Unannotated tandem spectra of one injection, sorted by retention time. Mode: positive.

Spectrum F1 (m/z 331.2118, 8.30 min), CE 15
{"data": [[106.997, 4], [121.059, 3], [145.995, 5], [161.055, 5], [166.090, 5], [171.075, 3], [171.994, 3], [179.838, 14], [181.801, 3], [208.947, 4], [217.835, 3], [230.835, 5], [231.764, 7], [271.129, 4], [274.078, 4], [282.095, 3], [293.270, 3], [331.210, 100]]}

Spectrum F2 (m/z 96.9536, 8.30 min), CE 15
{"data": [[57.553, 100], [64.868, 89]]}

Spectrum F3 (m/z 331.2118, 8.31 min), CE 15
{"data": [[86.088, 3], [93.062, 2], [127.936, 3], [171.851, 4], [173.873, 2], [191.196, 5], [192.872, 4], [201.015, 2], [211.005, 2], [231.084, 3], [231.818, 2], [236.873, 3], [248.864, 4], [252.026, 3], [257.984, 12], [291.886, 3], [297.028, 4], [331.211, 100]]}

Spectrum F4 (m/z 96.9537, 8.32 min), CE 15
{"data": [[69.971, 100]]}

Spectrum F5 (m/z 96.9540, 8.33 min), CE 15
{"data": [[55.803, 43], [56.015, 100], [60.848, 60]]}

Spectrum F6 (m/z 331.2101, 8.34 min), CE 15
{"data": [[92.938, 6], [119.076, 2], [140.956, 4], [206.864, 2], [220.150, 7], [227.823, 4], [255.263, 28], [286.883, 4], [296.142, 16], [314.156, 3], [317.125, 4], [331.209, 100]]}

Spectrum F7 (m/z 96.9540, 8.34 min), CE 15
{"data": [[72.100, 62], [89.256, 100]]}

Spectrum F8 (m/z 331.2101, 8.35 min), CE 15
{"data": [[98.977, 7], [114.873, 3], [137.022, 4], [141.065, 6], [155.857, 5], [191.958, 6], [213.137, 5], [252.839, 3], [262.005, 11], [273.852, 3], [279.130, 3], [293.857, 6], [296.038, 21], [317.226, 3], [331.211, 100]]}

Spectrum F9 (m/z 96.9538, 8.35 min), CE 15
{"data": [[75.798, 100], [86.188, 62], [89.162, 36]]}

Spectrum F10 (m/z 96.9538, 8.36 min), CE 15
{"data": [[52.306, 48], [75.083, 100], [89.534, 50]]}

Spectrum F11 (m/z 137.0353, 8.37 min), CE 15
{"data": [[114.833, 100]]}

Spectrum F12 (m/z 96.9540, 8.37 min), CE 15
{"data": [[50.570, 100]]}

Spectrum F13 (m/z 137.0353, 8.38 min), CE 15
{"data": [[96.952, 100]]}

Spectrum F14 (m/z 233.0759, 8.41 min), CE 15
{"data": [[72.958, 21], [91.066, 21], [95.940, 28], [121.022, 36], [133.098, 25], [149.899, 36], [158.096, 20], [172.074, 25], [172.083, 19], [175.914, 27], [177.897, 25], [184.152, 44], [195.910, 19], [201.043, 35], [203.050, 77], [208.162, 32], [214.788, 40], [227.880, 100]]}

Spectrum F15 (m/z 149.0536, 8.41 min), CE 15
{"data": [[77.032, 47], [105.027, 100], [149.053, 46]]}

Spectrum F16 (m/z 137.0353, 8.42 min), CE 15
{"data": [[66.038, 18], [93.038, 53], [96.953, 25], [98.955, 42], [100.951, 21], [104.036, 100], [121.037, 22]]}

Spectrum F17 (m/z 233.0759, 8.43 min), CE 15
{"data": [[132.896, 78], [133.900, 33], [133.906, 26], [149.084, 48], [150.910, 100], [151.054, 23], [161.075, 29], [167.912, 23], [192.050, 23], [201.041, 58], [201.046, 39], [205.089, 40], [233.076, 57]]}

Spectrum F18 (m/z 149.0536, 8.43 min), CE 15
{"data": [[77.031, 69], [102.024, 29], [105.023, 46], [105.027, 45], [149.051, 100]]}

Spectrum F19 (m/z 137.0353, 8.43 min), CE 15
{"data": [[55.927, 100]]}

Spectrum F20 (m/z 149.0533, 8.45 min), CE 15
{"data": [[77.030, 40], [77.070, 13], [77.106, 13], [78.038, 28], [105.027, 100], [133.010, 20], [134.985, 28], [149.057, 18]]}

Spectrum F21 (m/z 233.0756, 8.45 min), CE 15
{"data": [[99.094, 32], [104.951, 58], [121.038, 58], [132.898, 88], [149.901, 35], [150.911, 32], [175.950, 38], [198.069, 35], [201.039, 47], [201.046, 54], [233.072, 100]]}

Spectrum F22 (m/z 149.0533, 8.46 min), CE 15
{"data": [[77.031, 42], [105.026, 31], [149.053, 100]]}

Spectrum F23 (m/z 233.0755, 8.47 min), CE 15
{"data": [[67.067, 39], [84.039, 68], [86.115, 99], [115.960, 30], [120.912, 55], [121.038, 60], [121.905, 35], [132.895, 27], [146.986, 44], [159.057, 26], [161.826, 35], [161.913, 39], [189.063, 65], [191.142, 100], [196.250, 42], [197.928, 40], [200.848, 31], [230.281, 34]]}

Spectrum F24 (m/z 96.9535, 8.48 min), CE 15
{"data": [[62.471, 46], [82.383, 100], [83.857, 57], [88.253, 43]]}

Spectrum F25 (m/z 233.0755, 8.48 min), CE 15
{"data": [[78.965, 38], [97.984, 32], [118.914, 63], [128.057, 19], [132.038, 33], [132.898, 51], [134.890, 18], [136.006, 88], [150.909, 19], [153.063, 37], [161.054, 26], [165.066, 87], [168.918, 45], [186.096, 100], [195.910, 38], [219.096, 33]]}

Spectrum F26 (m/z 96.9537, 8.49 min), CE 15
{"data": [[52.990, 44], [57.031, 75], [62.016, 100], [65.072, 44], [70.005, 70], [74.886, 36], [74.898, 55], [77.001, 50], [88.996, 64], [94.068, 69]]}

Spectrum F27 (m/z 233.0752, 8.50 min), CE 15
{"data": [[76.999, 18], [107.065, 21], [109.973, 18], [114.950, 54], [127.001, 100], [129.068, 23], [129.875, 31], [133.904, 33], [136.094, 62], [146.118, 76], [150.912, 41], [177.895, 16], [181.978, 68], [188.969, 62]]}

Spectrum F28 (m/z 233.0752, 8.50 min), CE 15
{"data": [[90.987, 27], [100.927, 34], [116.904, 29], [123.038, 47], [132.897, 79], [133.095, 29], [148.053, 26], [149.904, 66], [150.899, 32], [165.065, 77], [165.071, 17], [168.965, 47], [181.987, 31], [191.067, 50], [191.079, 32], [203.071, 100]]}

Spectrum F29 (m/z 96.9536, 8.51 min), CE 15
{"data": [[51.986, 100], [59.067, 44], [69.943, 34], [81.920, 40], [90.019, 63], [90.107, 37], [94.043, 31]]}

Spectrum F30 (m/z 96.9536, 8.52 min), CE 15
{"data": [[57.006, 100]]}

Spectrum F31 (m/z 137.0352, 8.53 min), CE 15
{"data": [[86.209, 74], [91.677, 58], [98.953, 100]]}

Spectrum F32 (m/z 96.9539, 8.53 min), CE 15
{"data": [[54.626, 57], [56.528, 50], [66.421, 100]]}

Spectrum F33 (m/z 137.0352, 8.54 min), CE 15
{"data": [[73.253, 57], [91.047, 100], [107.498, 29], [123.335, 21], [124.012, 44], [132.880, 25]]}

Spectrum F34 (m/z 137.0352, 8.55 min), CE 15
{"data": [[96.954, 21], [98.955, 93], [106.002, 36], [119.023, 100]]}

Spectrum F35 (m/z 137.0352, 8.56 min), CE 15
{"data": [[64.769, 100], [98.954, 66], [137.037, 91]]}

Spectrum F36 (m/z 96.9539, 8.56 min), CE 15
{"data": [[91.184, 100]]}

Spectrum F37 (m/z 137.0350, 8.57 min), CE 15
{"data": [[73.883, 78], [98.954, 100], [115.049, 94], [123.940, 29]]}

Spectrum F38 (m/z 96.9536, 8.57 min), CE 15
{"data": [[67.271, 100]]}

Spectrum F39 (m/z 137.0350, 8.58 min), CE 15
{"data": [[93.722, 21], [98.954, 100]]}

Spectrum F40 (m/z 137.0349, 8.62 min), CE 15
{"data": [[133.975, 100]]}

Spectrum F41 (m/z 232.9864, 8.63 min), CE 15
{"data": [[87.054, 10], [90.987, 17], [108.998, 100], [115.049, 3], [128.042, 5], [161.110, 6], [170.991, 16], [172.984, 6], [176.115, 10], [195.929, 4], [213.038, 4]]}

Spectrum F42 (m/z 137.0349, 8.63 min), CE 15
{"data": [[98.955, 55], [121.426, 100]]}

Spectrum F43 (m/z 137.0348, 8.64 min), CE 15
{"data": [[65.044, 16], [78.976, 62], [82.892, 14], [90.982, 14], [97.955, 28], [108.144, 12], [111.062, 46], [114.846, 33], [115.081, 100], [118.125, 14], [121.965, 14], [122.945, 22], [128.994, 23]]}

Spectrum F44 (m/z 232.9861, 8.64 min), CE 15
{"data": [[62.992, 18], [68.957, 18], [90.988, 100], [108.998, 95], [109.002, 56], [115.052, 22], [115.956, 15], [122.095, 26], [128.824, 96], [132.900, 18], [133.906, 22], [152.900, 75], [152.908, 22], [166.054, 27], [172.987, 26], [174.122, 16], [192.082, 15], [207.260, 64]]}

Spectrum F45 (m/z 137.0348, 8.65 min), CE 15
{"data": [[96.952, 82], [110.456, 91], [110.482, 68], [137.037, 100]]}

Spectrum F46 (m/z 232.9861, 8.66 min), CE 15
{"data": [[90.987, 32], [90.990, 11], [108.999, 100], [122.095, 64], [132.894, 4], [132.903, 5], [147.074, 9], [151.053, 7], [155.913, 5], [156.819, 49], [170.991, 28], [187.145, 5], [191.934, 5], [201.046, 23], [217.070, 11]]}

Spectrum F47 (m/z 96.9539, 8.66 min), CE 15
{"data": [[81.093, 100]]}

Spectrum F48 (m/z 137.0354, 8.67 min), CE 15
{"data": [[101.105, 26], [118.069, 27], [122.939, 25], [124.011, 52], [129.128, 32], [131.834, 100]]}

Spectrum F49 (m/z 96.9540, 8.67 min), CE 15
{"data": [[78.308, 100]]}

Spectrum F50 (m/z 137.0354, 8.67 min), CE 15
{"data": [[98.953, 62], [115.046, 100], [137.037, 80]]}

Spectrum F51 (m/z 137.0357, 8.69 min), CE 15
{"data": [[55.926, 10], [60.957, 18], [72.091, 25], [72.965, 11], [73.981, 15], [76.028, 100], [89.945, 22], [92.982, 85], [98.952, 12], [100.927, 10], [100.999, 23], [111.923, 20], [124.108, 47]]}

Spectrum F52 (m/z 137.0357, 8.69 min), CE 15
{"data": [[56.023, 11], [96.953, 37], [107.755, 100], [129.042, 16]]}

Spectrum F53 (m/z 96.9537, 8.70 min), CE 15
{"data": [[67.203, 100], [78.025, 100]]}

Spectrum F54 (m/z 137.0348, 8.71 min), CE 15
{"data": [[51.977, 16], [62.084, 30], [68.005, 56], [79.953, 52], [86.933, 24], [88.092, 59], [92.045, 17], [96.955, 22], [113.868, 33], [116.890, 100], [117.863, 39], [118.842, 21], [118.996, 20], [120.057, 17], [122.146, 38], [127.877, 26], [128.864, 22]]}

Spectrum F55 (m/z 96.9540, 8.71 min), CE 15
{"data": [[62.592, 100]]}

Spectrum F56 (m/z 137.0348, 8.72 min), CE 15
{"data": [[96.955, 100], [98.954, 47], [103.291, 42]]}

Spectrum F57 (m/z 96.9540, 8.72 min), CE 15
{"data": [[58.491, 7], [81.819, 100]]}

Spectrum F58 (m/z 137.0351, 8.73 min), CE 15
{"data": [[52.013, 26], [69.964, 97], [71.078, 55], [85.088, 36], [96.952, 40], [98.957, 43], [104.123, 38], [120.074, 24], [121.004, 100], [123.042, 60]]}

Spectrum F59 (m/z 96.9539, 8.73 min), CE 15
{"data": [[68.165, 100]]}

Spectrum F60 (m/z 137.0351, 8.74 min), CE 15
{"data": [[90.918, 98], [115.009, 48], [128.104, 78], [137.033, 100]]}

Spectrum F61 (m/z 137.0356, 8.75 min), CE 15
{"data": [[57.085, 98], [66.889, 48], [81.957, 87], [82.005, 16], [82.070, 18], [96.950, 54], [96.955, 100], [98.954, 16], [101.944, 38], [107.973, 31], [108.990, 21], [109.009, 34], [123.938, 22], [126.121, 16]]}

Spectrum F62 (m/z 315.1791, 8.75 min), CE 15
{"data": [[97.057, 4], [100.902, 11], [106.981, 4], [119.962, 4], [127.880, 2], [130.914, 3], [131.867, 10], [152.886, 6], [173.868, 2], [188.891, 3], [191.036, 5], [213.104, 4], [220.743, 3], [273.184, 6], [275.092, 5], [276.981, 3], [312.080, 5], [315.178, 100]]}

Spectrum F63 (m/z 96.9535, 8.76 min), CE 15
{"data": [[54.464, 100], [88.196, 93]]}

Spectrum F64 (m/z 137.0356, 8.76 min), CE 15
{"data": [[73.012, 33], [81.062, 100], [109.032, 82], [110.051, 47], [121.084, 58]]}

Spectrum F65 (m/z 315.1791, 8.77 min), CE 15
{"data": [[56.957, 2], [86.091, 3], [116.946, 6], [124.911, 3], [143.978, 1], [157.890, 1], [195.800, 3], [205.002, 1], [230.890, 4], [236.943, 2], [241.193, 3], [272.896, 4], [276.071, 2], [299.120, 2], [315.180, 100]]}

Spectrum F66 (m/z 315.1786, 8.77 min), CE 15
{"data": [[75.077, 6], [113.957, 6], [122.999, 5], [133.979, 6], [166.120, 5], [172.094, 7], [180.000, 7], [190.980, 15], [193.075, 8], [203.911, 7], [215.120, 5], [215.876, 11], [230.279, 7], [251.744, 12], [277.214, 7], [299.064, 7], [300.808, 7], [315.179, 100]]}

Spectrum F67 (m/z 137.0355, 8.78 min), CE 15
{"data": [[77.030, 61], [91.936, 57], [96.937, 100]]}

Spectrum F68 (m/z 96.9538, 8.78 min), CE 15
{"data": [[50.612, 100]]}

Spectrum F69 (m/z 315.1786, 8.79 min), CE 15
{"data": [[85.021, 5], [117.062, 3], [133.024, 2], [157.074, 3], [162.028, 2], [163.058, 2], [185.093, 1], [188.856, 2], [193.051, 2], [223.048, 2], [234.838, 2], [243.032, 2], [255.149, 4], [257.170, 8], [258.173, 2], [267.238, 7], [286.137, 2], [315.179, 100]]}

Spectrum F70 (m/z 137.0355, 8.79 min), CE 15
{"data": [[77.555, 60], [84.909, 63], [89.107, 100], [98.953, 82]]}

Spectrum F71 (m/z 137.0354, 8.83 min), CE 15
{"data": [[98.954, 58], [125.197, 100], [134.675, 55]]}

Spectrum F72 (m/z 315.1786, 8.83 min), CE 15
{"data": [[72.930, 2], [149.018, 2], [156.888, 3], [159.113, 3], [166.971, 2], [173.021, 2], [173.045, 2], [174.946, 2], [191.064, 1], [205.110, 2], [214.051, 3], [232.232, 1], [237.003, 2], [241.089, 2], [242.810, 2], [242.897, 1], [258.941, 2], [315.179, 100]]}

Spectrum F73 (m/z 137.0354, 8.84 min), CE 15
{"data": [[95.051, 100], [121.091, 51]]}

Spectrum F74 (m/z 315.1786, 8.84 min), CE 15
{"data": [[129.871, 1], [160.879, 6], [172.878, 2], [188.899, 1], [197.054, 2], [209.865, 1], [235.850, 5], [256.156, 5], [258.175, 4], [263.237, 5], [270.915, 2], [277.177, 2], [315.179, 100]]}

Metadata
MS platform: Waters SYNAPT G2-S
